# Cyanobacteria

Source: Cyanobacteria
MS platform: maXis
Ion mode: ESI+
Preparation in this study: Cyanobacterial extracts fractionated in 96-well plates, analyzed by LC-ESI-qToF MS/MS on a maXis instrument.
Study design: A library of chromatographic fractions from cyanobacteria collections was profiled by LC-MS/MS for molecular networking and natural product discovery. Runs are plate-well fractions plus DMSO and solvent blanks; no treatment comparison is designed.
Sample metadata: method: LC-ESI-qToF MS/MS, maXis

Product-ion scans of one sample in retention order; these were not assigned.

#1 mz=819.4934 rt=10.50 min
751.5326 ... 100
752.5345 ... 60
753.5331 ... 28
591.5098 ... 24
469.2799 ... 20
313.2711 ... 19
523.3231 ... 18
817.5173 ... 16
335.2583 ... 15
685.4375 ... 14
817.5660 ... 14
639.5446 ... 13
816.6674 ... 12
90.9779 ... 12

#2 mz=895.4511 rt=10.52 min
583.2535 ... 100
807.3898 ... 98
808.3959 ... 59
878.4800 ... 47
584.2554 ... 47
877.4742 ... 46
655.2728 ... 42
387.0318 ... 36
621.2375 ... 35
755.3621 ... 34
893.4754 ... 33
459.0501 ... 31
711.3300 ... 29
270.9862 ... 27

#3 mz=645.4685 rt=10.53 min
158.9658 ... 100
643.4440 ... 83
643.5970 ... 75
292.8863 ... 65
320.8648 ... 58
643.5290 ... 56
598.0767 ... 54
491.0606 ... 53
264.8831 ... 49
438.1470 ... 49
492.4290 ... 49
309.1891 ... 48
386.7874 ... 48
513.6694 ... 48

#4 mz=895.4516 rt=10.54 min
877.4719 ... 100
583.2531 ... 96
807.3950 ... 86
270.9865 ... 60
893.4688 ... 58
878.4750 ... 55
808.3952 ... 53
655.2716 ... 40
879.4866 ... 32
584.2490 ... 31
766.3944 ... 29
755.3718 ... 27
329.0262 ... 24
796.3945 ... 24

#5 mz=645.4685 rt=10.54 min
430.9174 ... 100
139.0692 ... 84
226.9517 ... 76
611.4269 ... 75
609.5511 ... 71
207.9910 ... 69
378.8310 ... 66
578.5196 ... 66
236.9276 ... 65
264.2712 ... 65
296.0731 ... 63
519.4554 ... 62
185.1339 ... 59
343.3442 ... 59

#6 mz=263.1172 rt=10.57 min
261.1309 ... 100
116.0517 ... 12
105.0753 ... 9
135.0702 ... 9
219.9594 ... 9
248.1576 ... 9
86.9843 ... 9
243.0543 ... 9
167.0438 ... 8
128.9517 ... 8
245.7366 ... 8
180.9837 ... 7
147.0969 ... 7

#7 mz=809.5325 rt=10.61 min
146.1183 ... 100
147.1198 ... 30
226.9472 ... 26
752.5422 ... 18
807.5177 ... 16
569.3348 ... 11
751.5407 ... 11
106.9464 ... 11
337.2230 ... 10
796.7327 ... 10
593.3053 ... 10
323.1468 ... 10
326.1882 ... 10
671.4846 ... 10

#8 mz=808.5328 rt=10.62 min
146.1180 ... 100
147.0936 ... 14
767.3165 ... 12
153.0242 ... 11
271.0772 ... 10
610.7603 ... 9
222.0961 ... 9
709.5544 ... 9
806.6354 ... 8
539.2798 ... 8
294.9507 ... 8
553.3109 ... 8
285.2447 ... 7
74.0098 ... 7

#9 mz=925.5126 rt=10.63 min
922.0100 ... 100
923.0151 ... 33
226.9561 ... 16
921.5582 ... 13
922.6865 ... 10
683.2825 ... 9
551.2003 ... 9
263.1223 ... 9
725.5232 ... 8
923.5292 ... 8
301.1809 ... 7
677.9620 ... 6
684.2700 ... 6
853.5379 ... 6

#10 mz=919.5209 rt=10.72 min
226.9519 ... 100
591.2498 ... 76
751.5241 ... 56
504.2476 ... 54
677.2758 ... 49
583.2605 ... 48
683.2933 ... 41
477.2567 ... 38
627.2226 ... 37
468.7891 ... 36
554.2584 ... 35
752.5278 ... 35
441.2896 ... 33
588.8887 ... 33

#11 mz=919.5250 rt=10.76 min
503.2415 ... 100
882.6542 ... 92
917.5437 ... 88
789.9775 ... 74
677.2967 ... 73
441.3016 ... 71
792.0053 ... 70
563.2603 ... 69
591.2662 ... 68
523.5950 ... 65
551.2001 ... 65
286.9801 ... 59
752.5084 ... 59
204.9680 ... 58

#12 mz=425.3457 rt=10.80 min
203.9548 ... 100
405.2853 ... 96
236.8727 ... 94
244.8456 ... 94
361.1895 ... 94
357.1343 ... 82
190.9065 ... 78
282.8901 ... 76
385.1884 ... 73

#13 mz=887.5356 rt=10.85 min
575.2643 ... 100
515.2444 ... 52
459.2192 ... 33
611.2490 ... 32
576.2645 ... 30
516.2409 ... 24
473.2328 ... 21
751.5286 ... 18
547.2739 ... 17
487.2466 ... 15
885.5580 ... 14
466.5333 ... 13
519.2316 ... 13
460.2201 ... 11

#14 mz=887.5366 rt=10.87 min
575.2640 ... 100
515.2408 ... 45
576.2682 ... 31
487.2493 ... 24
466.5315 ... 22
751.5284 ... 20
459.2147 ... 19
516.2474 ... 18
473.2355 ... 17
869.5514 ... 14
611.2430 ... 14
517.2527 ... 10
577.2614 ... 10
494.5599 ... 10

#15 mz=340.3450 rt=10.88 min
212.1978 ... 100
321.3361 ... 98
327.7331 ... 93
301.1400 ... 86
207.9080 ... 82
190.9176 ... 80
273.0049 ... 80

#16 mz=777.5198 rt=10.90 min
497.3107 ... 100
775.5425 ... 68
498.3105 ... 38
226.9536 ... 32
775.8716 ... 31
521.3057 ... 30
239.2345 ... 28
123.1278 ... 27
441.2982 ... 27
774.8905 ... 26
523.3353 ... 25
731.7089 ... 23
591.6257 ... 22
448.9588 ... 22

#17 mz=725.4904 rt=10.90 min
685.4321 ... 100
686.4367 ... 51
320.8679 ... 15
470.2967 ... 13
687.4693 ... 13
469.2736 ... 11
497.3049 ... 10
592.8173 ... 10
313.2735 ... 9
231.1152 ... 9
721.4906 ... 9
692.5962 ... 8
466.5377 ... 8
723.4633 ... 8

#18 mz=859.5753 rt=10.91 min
441.2964 ... 100
442.2982 ... 45
439.2808 ... 16
226.9506 ... 14
613.4749 ... 13
443.3053 ... 11
522.5845 ... 10
447.9050 ... 10
726.5276 ... 9
856.4855 ... 9
524.5907 ... 8
792.5873 ... 8
216.9192 ... 8
857.4648 ... 8

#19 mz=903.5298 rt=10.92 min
575.2642 ... 100
661.3016 ... 71
576.2668 ... 54
547.2673 ... 44
662.3015 ... 31
548.2706 ... 22
515.2451 ... 21
901.5486 ... 19
520.2466 ... 18
519.2374 ... 15
226.9492 ... 15
577.2670 ... 15
521.2452 ... 12
516.2438 ... 12

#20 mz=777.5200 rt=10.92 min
497.3087 ... 100
775.5262 ... 67
521.3077 ... 42
498.3150 ... 28
313.2779 ... 19
522.3077 ... 19
263.2372 ... 17
475.3242 ... 16
499.3134 ... 16
243.0840 ... 13
442.2932 ... 12
523.3126 ... 11
372.1705 ... 9
91.0407 ... 9

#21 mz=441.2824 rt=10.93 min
315.1646 ... 100
439.2790 ... 76
438.4964 ... 62
438.2579 ... 48
177.0904 ... 44
438.0186 ... 44
341.2494 ... 44
237.1057 ... 42
439.5070 ... 40
398.9948 ... 39
352.8368 ... 38
400.8493 ... 36
236.0464 ... 34
352.0894 ... 34

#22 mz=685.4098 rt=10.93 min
226.9531 ... 100
546.1485 ... 71
264.1196 ... 66
552.4651 ... 64
328.1874 ... 62
345.0103 ... 60
515.8967 ... 60
552.5072 ... 60
616.4418 ... 60
301.0193 ... 58
657.1067 ... 58
615.5101 ... 56
466.5451 ... 53
489.7743 ... 53

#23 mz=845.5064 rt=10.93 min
777.5452 ... 100
778.5529 ... 60
497.2986 ... 19
498.3177 ... 15
158.9612 ... 13
226.9509 ... 13
779.5538 ... 13
466.5318 ... 11
777.6287 ... 11
561.3077 ... 10
799.5374 ... 10
301.2127 ... 10
543.2961 ... 9
186.1268 ... 8

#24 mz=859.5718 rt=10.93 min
441.2970 ... 100
442.2990 ... 33
362.9282 ... 13
855.4849 ... 9
158.9617 ... 8
556.8012 ... 8
599.4250 ... 8
315.1589 ... 7
613.4781 ... 7
197.1364 ... 7
639.4854 ... 6
441.3659 ... 6
652.7870 ... 6
441.1903 ... 6

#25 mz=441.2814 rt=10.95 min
315.1516 ... 100
406.2167 ... 93
390.2096 ... 90
324.0612 ... 74
189.0134 ... 71
434.0580 ... 69
437.2237 ... 65
439.4898 ... 65
97.9434 ... 63
184.8853 ... 61
298.9511 ... 61
439.2838 ... 61
158.9637 ... 58
438.5004 ... 58

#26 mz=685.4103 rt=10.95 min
263.1187 ... 100
615.5175 ... 89
614.5113 ... 81
683.8402 ... 62
244.1737 ... 61
268.9488 ... 61
622.4169 ... 59
598.4094 ... 57
263.1955 ... 55
292.9723 ... 55
226.9521 ... 54
343.0723 ... 54
569.9072 ... 53
207.0940 ... 51

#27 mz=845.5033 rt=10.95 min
777.5483 ... 100
778.5512 ... 48
779.5538 ... 13
799.5313 ... 10
497.3114 ... 8
780.5420 ... 7
226.9472 ... 6
521.3187 ... 6
299.0750 ... 6
561.2985 ... 5
146.1190 ... 5
302.2122 ... 4
742.0625 ... 4
430.9306 ... 4

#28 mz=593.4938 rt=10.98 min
313.2741 ... 100
337.2751 ... 61
575.5009 ... 28
314.2741 ... 23
338.2749 ... 22
263.2417 ... 18
109.1046 ... 16
577.5201 ... 16
590.4443 ... 15
239.2361 ... 14
576.5102 ... 14
574.5197 ... 14
184.8893 ... 13
339.2803 ... 12

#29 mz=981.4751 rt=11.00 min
777.5459 ... 100
778.5532 ... 70
935.5010 ... 41
936.5105 ... 24
441.2982 ... 18
497.3133 ... 16
779.5510 ... 16
226.9530 ... 16
937.5247 ... 15
561.3030 ... 15
562.2913 ... 13
911.5737 ... 12
569.3869 ... 11
845.5317 ... 11

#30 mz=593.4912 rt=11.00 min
313.2731 ... 100
337.2738 ... 86
575.5047 ... 34
314.2759 ... 30
576.4996 ... 30
338.2766 ... 28
245.2229 ... 26
315.2755 ... 15
95.0825 ... 12
264.2382 ... 12
590.3965 ... 11
184.8907 ... 10
590.4940 ... 10
264.2687 ... 10

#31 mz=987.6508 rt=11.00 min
441.2985 ... 100
442.3037 ... 45
569.3801 ... 42
777.5461 ... 37
779.5557 ... 36
778.5447 ... 29
985.7097 ... 19
571.3806 ... 18
519.3544 ... 15
345.0172 ... 15
983.7094 ... 15
570.3854 ... 13
985.5733 ... 13
925.5253 ... 13

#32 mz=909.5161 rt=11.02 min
777.5483 ... 100
494.5635 ... 63
778.5488 ... 50
633.2378 ... 22
905.5695 ... 19
631.3223 ... 16
495.5724 ... 16
497.3150 ... 12
662.3115 ... 12
906.5663 ... 11
549.2807 ... 10
779.5444 ... 10
577.2709 ... 7
576.2696 ... 7

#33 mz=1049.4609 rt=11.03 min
777.5500 ... 100
778.5544 ... 44
1004.4802 ... 30
799.5314 ... 20
1003.4891 ... 20
909.5714 ... 16
867.5201 ... 15
497.3176 ... 14
1005.4943 ... 12
911.5523 ... 11
226.9547 ... 11
562.3056 ... 11
801.5385 ... 11
1003.5839 ... 10

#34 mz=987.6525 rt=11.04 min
441.2952 ... 100
569.3781 ... 81
570.3827 ... 22
778.5466 ... 21
315.1578 ... 20
777.5460 ... 20
779.5455 ... 18
226.9544 ... 16
442.3042 ... 15
494.5613 ... 13
457.2600 ... 13
943.4761 ... 12
430.9943 ... 11
497.3137 ... 10

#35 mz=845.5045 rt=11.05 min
777.5486 ... 100
778.5512 ... 55
779.5555 ... 15
799.5272 ... 8
497.3071 ... 7
521.3072 ... 5
800.5374 ... 4
780.5597 ... 3

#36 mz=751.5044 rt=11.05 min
469.2770 ... 100
337.2717 ... 86
313.2739 ... 85
497.3123 ... 80
523.3247 ... 78
575.5038 ... 52
711.9337 ... 41
712.3857 ... 38
747.8346 ... 38
523.3729 ... 34
441.2918 ... 34
470.2842 ... 33
195.0683 ... 32
710.3931 ... 32

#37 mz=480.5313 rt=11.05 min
441.2964 ... 100
442.2955 ... 29
314.7551 ... 7
453.4451 ... 7
443.2959 ... 6
447.0674 ... 6
206.0411 ... 6
416.1367 ... 5
439.2891 ... 5
442.1484 ... 5
362.9511 ... 5
242.2830 ... 5
477.2743 ... 5
459.3558 ... 4

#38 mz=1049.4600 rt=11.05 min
777.5420 ... 100
778.5507 ... 62
779.5502 ... 30
799.5223 ... 20
497.3036 ... 15
1004.4859 ... 14
633.6199 ... 12
561.2791 ... 12
1003.4811 ... 11
1047.8197 ... 10
780.5527 ... 9
430.9241 ... 9
522.5961 ... 9
563.2925 ... 8

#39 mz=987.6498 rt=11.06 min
441.2965 ... 100
569.3767 ... 56
570.3757 ... 36
777.5514 ... 26
983.7068 ... 18
442.3014 ... 16
458.2473 ... 16
778.5411 ... 15
984.6931 ... 14
984.6060 ... 14
519.3618 ... 13
780.5502 ... 12
587.2775 ... 12
187.0758 ... 12

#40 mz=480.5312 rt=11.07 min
441.2961 ... 100
442.3015 ... 55
226.2631 ... 7
305.9851 ... 6
443.3051 ... 6
296.0430 ... 6
459.2109 ... 6
186.1133 ... 6
263.2406 ... 6
275.1602 ... 6
271.3140 ... 5
282.1444 ... 5
440.1168 ... 5
341.1356 ... 5

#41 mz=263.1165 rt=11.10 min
261.1316 ... 100
242.8705 ... 16
242.9250 ... 11
180.9898 ... 10
127.0415 ... 9
76.0098 ... 8
154.1670 ... 8
218.9371 ... 8
245.0018 ... 8
185.0722 ... 7
121.0036 ... 7
185.9940 ... 7
191.9838 ... 7
66.8868 ... 7

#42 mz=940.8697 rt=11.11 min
522.5949 ... 100
777.5434 ... 28
778.5569 ... 21
523.5995 ... 19
524.6016 ... 14
442.2995 ... 13
878.4645 ... 10
897.5690 ... 9
633.4852 ... 9
224.1008 ... 9
641.1937 ... 9
277.1868 ... 8
538.2351 ... 8
313.2822 ... 8

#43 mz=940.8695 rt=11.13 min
522.5989 ... 100
523.6000 ... 52
777.5420 ... 22
524.6038 ... 19
778.5524 ... 10
226.9609 ... 9
777.0828 ... 6
937.5715 ... 6
519.5710 ... 6
698.7721 ... 6
511.2607 ... 5
277.1751 ... 5
441.3001 ... 5
521.6193 ... 5

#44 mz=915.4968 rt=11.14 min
777.5482 ... 100
778.5516 ... 45
494.5644 ... 37
779.5574 ... 22
495.5684 ... 19
911.5491 ... 14
497.3044 ... 12
521.3073 ... 9
780.5485 ... 8
441.2941 ... 7
886.5656 ... 6
913.5436 ... 6
913.6816 ... 5
912.5620 ... 5

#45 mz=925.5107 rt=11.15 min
922.0110 ... 100
923.5266 ... 41
923.0100 ... 34
508.5804 ... 27
441.3009 ... 21
683.2842 ... 19
684.2896 ... 18
442.2981 ... 13
921.4865 ... 11
682.2726 ... 9
597.2347 ... 9
922.5066 ... 9
509.5880 ... 8
922.7320 ... 8

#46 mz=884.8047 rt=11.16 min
575.2651 ... 100
515.2448 ... 73
466.5352 ... 50
576.2672 ... 45
473.2333 ... 24
516.2468 ... 22
827.5421 ... 19
547.2728 ... 15
487.2492 ... 15
474.2351 ... 14
577.2706 ... 13
869.5554 ... 13
467.5355 ... 12
459.2229 ... 10

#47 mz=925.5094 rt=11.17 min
922.0096 ... 100
923.5186 ... 29
923.0167 ... 28
508.5827 ... 20
683.2805 ... 17
441.2937 ... 12
789.9893 ... 11
921.4957 ... 10
682.2711 ... 10
539.2418 ... 10
684.2831 ... 10
226.9487 ... 9
509.5817 ... 8
922.4948 ... 7

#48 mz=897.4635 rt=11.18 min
575.2626 ... 100
547.2684 ... 52
661.2989 ... 46
895.4796 ... 26
583.2568 ... 26
480.5528 ... 24
520.2497 ... 23
515.2509 ... 21
576.2753 ... 17
807.3876 ... 17
767.3518 ... 16
795.3818 ... 14
885.5417 ... 14
329.0177 ... 13

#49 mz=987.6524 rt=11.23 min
441.2957 ... 100
569.3804 ... 56
442.3032 ... 48
570.3793 ... 16
345.0220 ... 10
232.9389 ... 9
226.9496 ... 8
779.5323 ... 8
345.1292 ... 8
443.3060 ... 7
875.4801 ... 7
985.7454 ... 7
367.7035 ... 6
457.2520 ... 6

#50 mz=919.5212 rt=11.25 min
226.9498 ... 100
504.2452 ... 92
683.2881 ... 85
503.2339 ... 73
537.2444 ... 65
777.5559 ... 63
904.4874 ... 62
917.5631 ... 62
441.2978 ... 59
917.5823 ... 59
294.9418 ... 57
675.3031 ... 55
608.2541 ... 51
901.5814 ... 50

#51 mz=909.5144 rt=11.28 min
494.5659 ... 100
777.5447 ... 79
905.5664 ... 78
226.9509 ... 59
778.5544 ... 41
495.5696 ... 39
577.2691 ... 36
578.2790 ... 33
663.3088 ... 29
634.8721 ... 28
906.5741 ... 27
576.2653 ... 24
770.8470 ... 24
662.3013 ... 23

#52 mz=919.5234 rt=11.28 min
591.2602 ... 100
226.9554 ... 93
833.5432 ... 75
503.2401 ... 73
683.2790 ... 73
569.3698 ... 71
623.2566 ... 71
917.5837 ... 69
553.2245 ... 61
601.2377 ... 60
875.4835 ... 60
535.2409 ... 60
677.2894 ... 57
639.3207 ... 55

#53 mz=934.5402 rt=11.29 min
659.3676 ... 100
522.5965 ... 95
605.2720 ... 89
545.2531 ... 87
660.3032 ... 59
313.2719 ... 56
778.5872 ... 48
226.9486 ... 41
578.2778 ... 41
660.3634 ... 39
932.5590 ... 36
573.2446 ... 34
661.3716 ... 34
397.2681 ... 33

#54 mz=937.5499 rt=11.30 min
522.5976 ... 100
226.9498 ... 53
659.3587 ... 42
523.5989 ... 27
934.5741 ... 26
546.2560 ... 21
659.2808 ... 20
158.9632 ... 20
681.3484 ... 16
624.2610 ... 15
524.5962 ... 15
691.3016 ... 15
661.2676 ... 14
775.5169 ... 13

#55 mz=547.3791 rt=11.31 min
305.1376 ... 100
193.0111 ... 51
323.1478 ... 25
545.3729 ... 22
544.5531 ... 11
324.1497 ... 11
511.3278 ... 9
277.1750 ... 9
322.8735 ... 9
211.0544 ... 8
435.2784 ... 8
451.0540 ... 8
165.0247 ... 7
544.3820 ... 7

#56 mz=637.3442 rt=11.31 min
569.3774 ... 100
362.9263 ... 28
226.9495 ... 25
570.3865 ... 25
571.3815 ... 23
430.9184 ... 14
457.2548 ... 12
158.9619 ... 8
127.9226 ... 8
150.0844 ... 8
597.7964 ... 8
388.2423 ... 8
258.2845 ... 7
598.9016 ... 7

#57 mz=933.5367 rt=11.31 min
659.3585 ... 100
605.2736 ... 64
775.5237 ... 49
691.3058 ... 46
545.2701 ... 42
660.3555 ... 40
503.2492 ... 38
681.3531 ... 37
931.4905 ... 37
930.6635 ... 35
550.2599 ... 33
623.2898 ... 30
226.9483 ... 28
161.9795 ... 27

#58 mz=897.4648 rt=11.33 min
575.2641 ... 100
767.3600 ... 91
661.3005 ... 59
768.3621 ... 40
515.2409 ... 36
481.5609 ... 29
583.2456 ... 26
547.2643 ... 26
871.5494 ... 24
270.9872 ... 24
655.2644 ... 24
660.2939 ... 23
879.4754 ... 22
286.9801 ... 22

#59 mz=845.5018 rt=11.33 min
777.5472 ... 100
778.5466 ... 58
226.9519 ... 14
158.9624 ... 13
779.5513 ... 12
521.3067 ... 10
800.5266 ... 9
497.3114 ... 9
294.9398 ... 8
777.6406 ... 7
843.5231 ... 6
779.6112 ... 6
778.6449 ... 6
807.9954 ... 6

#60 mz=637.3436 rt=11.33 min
569.3823 ... 100
570.3857 ... 48
226.9508 ... 28
430.9147 ... 27
158.9631 ... 26
362.9222 ... 17
442.2829 ... 12
410.7663 ... 11
552.4659 ... 10
243.1764 ... 9
477.2748 ... 9
301.2166 ... 9
346.1430 ... 9
587.4173 ... 9

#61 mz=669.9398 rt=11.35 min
569.3773 ... 100
362.9235 ... 83
226.9481 ... 56
498.9031 ... 41
158.9649 ... 39
667.5424 ... 37
533.2159 ... 32
249.2008 ... 28
667.3367 ... 28
603.5626 ... 27
544.4806 ... 26
342.2176 ... 26
667.1414 ... 26
251.0964 ... 25

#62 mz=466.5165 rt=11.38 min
464.5092 ... 100
283.3129 ... 94
293.1736 ... 94
419.2658 ... 91
464.4731 ... 91
430.4126 ... 89
451.3671 ... 83
214.2533 ... 81
337.7074 ... 81
251.1151 ... 76
257.0705 ... 74
226.9496 ... 70
270.9801 ... 70
350.8102 ... 70

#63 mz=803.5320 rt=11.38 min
497.3073 ... 100
547.3208 ... 46
498.3117 ... 31
226.9505 ... 26
239.2391 ... 26
498.8996 ... 25
430.9094 ... 20
569.3724 ... 18
759.5049 ... 17
801.8465 ... 17
548.3174 ... 17
240.2398 ... 16
687.7556 ... 16
801.6121 ... 15

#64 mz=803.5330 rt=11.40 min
497.3090 ... 100
498.3138 ... 63
547.3267 ... 62
548.3342 ... 28
475.3249 ... 26
313.2746 ... 21
226.9496 ... 18
498.9047 ... 18
430.9141 ... 18
457.3199 ... 14
239.2357 ... 14
99.0458 ... 13
362.9275 ... 13
314.2773 ... 12

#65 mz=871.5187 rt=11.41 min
803.5608 ... 100
804.5699 ... 79
226.9511 ... 35
805.5682 ... 28
497.3098 ... 24
615.4945 ... 20
857.4935 ... 19
631.4921 ... 17
441.3016 ... 16
673.5067 ... 15
455.3120 ... 14
715.3638 ... 13
801.5467 ... 13
498.9055 ... 13

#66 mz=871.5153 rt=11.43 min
803.5650 ... 100
804.5665 ... 57
497.3092 ... 18
430.9181 ... 14
805.5715 ... 13
867.5565 ... 11
226.9499 ... 9
498.3040 ... 8
615.4941 ... 8
566.8959 ... 7
826.5511 ... 7
325.1518 ... 7
806.5718 ... 6
825.5542 ... 6

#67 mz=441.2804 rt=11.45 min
439.5099 ... 100
438.5041 ... 69
330.9852 ... 24
181.9043 ... 22
173.0797 ... 20
318.6559 ... 18
135.0016 ... 17
400.9983 ... 17
330.7752 ... 16
389.1846 ... 16
418.2721 ... 16
260.8439 ... 15
258.1249 ... 15
368.3911 ... 15

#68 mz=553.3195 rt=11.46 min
497.2776 ... 100
498.2805 ... 37
499.2776 ... 13
441.2144 ... 12
508.5355 ... 9
550.6239 ... 8
442.2159 ... 5
551.6280 ... 5
382.0668 ... 4
498.3402 ... 4
520.3201 ... 4
349.2128 ... 3
514.3891 ... 3
517.7856 ... 3

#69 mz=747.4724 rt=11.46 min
469.2756 ... 100
519.2895 ... 57
709.3700 ... 52
494.5624 ... 36
366.1900 ... 33
679.8235 ... 32
158.9658 ... 32
310.9113 ... 30
418.2151 ... 30
242.9160 ... 29
570.2075 ... 27
471.2748 ... 27
495.5678 ... 27
515.8981 ... 26

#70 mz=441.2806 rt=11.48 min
438.5044 ... 100
439.5093 ... 99
373.4473 ... 16
434.0418 ... 14
437.9986 ... 14
372.1905 ... 13
439.2773 ... 13
438.2361 ... 13
287.3138 ... 12
415.3302 ... 12
303.9937 ... 11
371.1738 ... 11
391.2723 ... 11
244.9521 ... 11

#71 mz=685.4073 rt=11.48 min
617.4968 ... 100
683.4818 ... 86
683.5441 ... 86
320.8732 ... 66
522.5970 ... 63
548.5059 ... 63
523.5985 ... 62
622.3828 ... 62
637.6859 ... 62
429.3726 ... 61
226.9466 ... 59
362.9251 ... 59
306.8915 ... 58
581.2780 ... 58

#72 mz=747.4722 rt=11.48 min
469.2760 ... 100
709.3725 ... 73
519.2926 ... 47
678.4483 ... 39
745.8251 ... 39
111.1203 ... 33
744.6358 ... 33
177.0881 ... 32
540.2903 ... 30
744.5083 ... 30
744.8475 ... 29
285.2325 ... 28
745.6271 ... 28
226.9505 ... 28

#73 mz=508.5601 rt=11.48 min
441.2913 ... 100
506.5634 ... 81
229.8374 ... 46
172.1198 ... 42
469.9328 ... 40
278.9476 ... 39
282.3087 ... 37
226.9520 ... 36
284.2921 ... 36
284.3357 ... 36
184.9803 ... 35
296.8728 ... 35
369.6909 ... 35
273.9667 ... 34

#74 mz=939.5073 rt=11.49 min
803.5615 ... 100
522.5916 ... 62
523.5984 ... 40
804.5704 ... 25
226.9487 ... 20
937.5874 ... 18
567.2214 ... 16
770.8530 ... 16
805.5640 ... 15
702.8715 ... 14
611.2599 ... 14
497.3043 ... 13
634.8808 ... 13
629.4729 ... 12

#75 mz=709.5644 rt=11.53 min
663.4418 ... 100
551.3287 ... 64
570.3818 ... 47
495.2677 ... 43
496.2653 ... 40
442.8698 ... 40
526.3856 ... 37
226.9551 ... 35
142.9342 ... 35
333.2416 ... 35
302.1747 ... 34
362.9103 ... 32
243.9378 ... 32
571.3917 ... 32

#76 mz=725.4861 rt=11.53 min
685.4349 ... 100
686.4390 ... 65
524.8203 ... 13
226.9498 ... 12
252.8746 ... 11
687.4408 ... 11
372.1716 ... 11
456.8264 ... 10
640.9377 ... 10
722.4643 ... 10
187.9758 ... 9
688.4349 ... 9
305.1732 ... 9
497.3261 ... 9

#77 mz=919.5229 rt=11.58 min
917.5797 ... 100
783.4154 ... 63
591.2657 ... 61
677.2874 ... 60
503.2477 ... 56
226.9559 ... 51
778.5652 ... 51
886.5580 ... 51
561.2443 ... 47
537.2434 ... 46
566.8994 ... 42
789.9966 ... 42
518.3151 ... 41
583.8919 ... 39

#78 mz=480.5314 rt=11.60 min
441.2954 ... 100
442.2994 ... 44
226.9454 ... 21
478.5410 ... 20
327.3271 ... 16
425.7428 ... 14
256.2957 ... 14
293.0989 ... 14
294.9419 ... 14
248.8399 ... 13
467.3134 ... 13
474.8261 ... 13
313.2322 ... 13
356.9250 ... 13

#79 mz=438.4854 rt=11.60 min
301.1756 ... 100
242.2805 ... 28
329.2494 ... 28
184.8965 ... 27
214.2534 ... 27
226.9468 ... 26
315.1480 ... 24
393.1056 ... 24
301.2067 ... 23
368.3224 ... 23
371.1645 ... 22
150.9148 ... 21
200.9562 ... 21
232.0913 ... 21

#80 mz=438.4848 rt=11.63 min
398.2892 ... 100
371.1590 ... 69
215.2542 ... 64
79.9452 ... 62
368.1151 ... 62
298.1610 ... 61
233.0144 ... 55
292.6973 ... 55
363.9657 ... 55
372.1566 ... 55
350.9229 ... 54
430.7812 ... 54
406.2135 ... 52
315.1635 ... 51

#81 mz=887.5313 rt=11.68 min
885.5521 ... 100
575.2640 ... 14
466.5339 ... 8
226.9516 ... 7
576.2661 ... 6
593.2709 ... 5
884.5377 ... 4
826.5413 ... 3
547.2679 ... 3
869.5555 ... 3
825.5345 ... 3
884.5900 ... 3
467.5407 ... 3
515.2391 ... 3

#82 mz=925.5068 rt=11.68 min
922.0074 ... 100
923.0074 ... 24
861.4769 ... 18
923.5291 ... 16
922.5899 ... 12
683.2828 ... 12
650.2783 ... 11
861.4662 ... 11
789.9889 ... 10
569.2677 ... 8
539.2344 ... 8
855.4837 ... 8
542.2249 ... 7
601.2772 ... 7

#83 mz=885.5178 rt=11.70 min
575.2640 ... 100
515.2432 ... 68
466.5353 ... 67
827.5407 ... 66
577.2891 ... 50
459.2243 ... 47
473.2345 ... 46
576.2667 ... 42
516.2451 ... 37
826.5344 ... 36
594.2704 ... 33
447.8969 ... 30
611.2491 ... 30
441.2987 ... 30

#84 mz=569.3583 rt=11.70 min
226.9494 ... 100
431.9058 ... 68
362.9249 ... 67
158.9654 ... 66
294.9382 ... 59
430.9153 ... 36
531.5151 ... 36
470.3559 ... 35
564.0686 ... 33
310.1676 ... 25
469.3290 ... 25
534.8401 ... 25
566.9229 ... 25
287.1419 ... 24

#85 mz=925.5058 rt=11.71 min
922.0070 ... 100
861.4707 ... 30
923.0182 ... 30
923.5259 ... 15
862.4830 ... 14
645.2296 ... 13
651.2943 ... 12
684.2813 ... 12
803.5636 ... 11
542.2241 ... 11
605.2353 ... 11
226.9524 ... 11
923.6395 ... 11
885.8352 ... 10

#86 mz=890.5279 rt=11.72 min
887.5626 ... 100
886.5538 ... 66
888.5708 ... 62
575.2637 ... 30
576.2742 ... 16
827.5565 ... 15
515.2392 ... 13
828.5482 ... 10
593.2726 ... 9
459.2139 ... 7
594.2721 ... 7
547.2691 ... 6
829.5727 ... 6
593.2433 ... 5

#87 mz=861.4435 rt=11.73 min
441.2951 ... 100
583.2478 ... 76
442.2966 ... 49
605.2417 ... 43
584.2463 ... 43
858.6668 ... 42
859.4623 ... 35
329.0365 ... 26
859.5537 ... 24
530.9569 ... 20
632.4937 ... 20
270.9870 ... 20
857.6599 ... 20
522.5895 ... 19

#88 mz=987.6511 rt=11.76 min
441.2932 ... 100
984.7147 ... 24
569.3799 ... 20
983.7076 ... 19
985.7028 ... 17
226.9521 ... 17
985.6511 ... 13
570.3796 ... 13
539.2534 ... 13
785.4159 ... 12
783.4269 ... 12
442.2967 ... 11
519.3904 ... 11
338.1684 ... 11

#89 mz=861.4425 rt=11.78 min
605.2357 ... 100
441.2964 ... 98
583.2517 ... 95
442.2952 ... 53
584.2602 ... 51
859.6846 ... 47
329.0221 ... 44
858.6680 ... 35
606.2219 ... 33
859.6627 ... 25
226.9533 ... 25
610.2800 ... 24
609.2847 ... 24
252.8757 ... 23

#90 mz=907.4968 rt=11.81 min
904.5681 ... 100
226.9529 ... 77
575.2636 ... 72
903.5602 ... 68
661.3083 ... 45
662.3043 ... 37
905.5637 ... 36
576.2682 ... 35
362.9321 ... 31
521.2406 ... 27
839.4843 ... 25
625.2972 ... 23
770.8574 ... 23
624.2870 ... 22

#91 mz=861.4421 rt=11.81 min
583.2507 ... 100
441.2955 ... 46
605.2451 ... 32
226.9545 ... 24
329.0208 ... 20
857.6912 ... 19
609.2750 ... 18
323.1950 ... 15
442.3106 ... 15
585.2513 ... 14
320.8848 ... 14
430.9200 ... 14
640.7626 ... 13
858.6988 ... 11
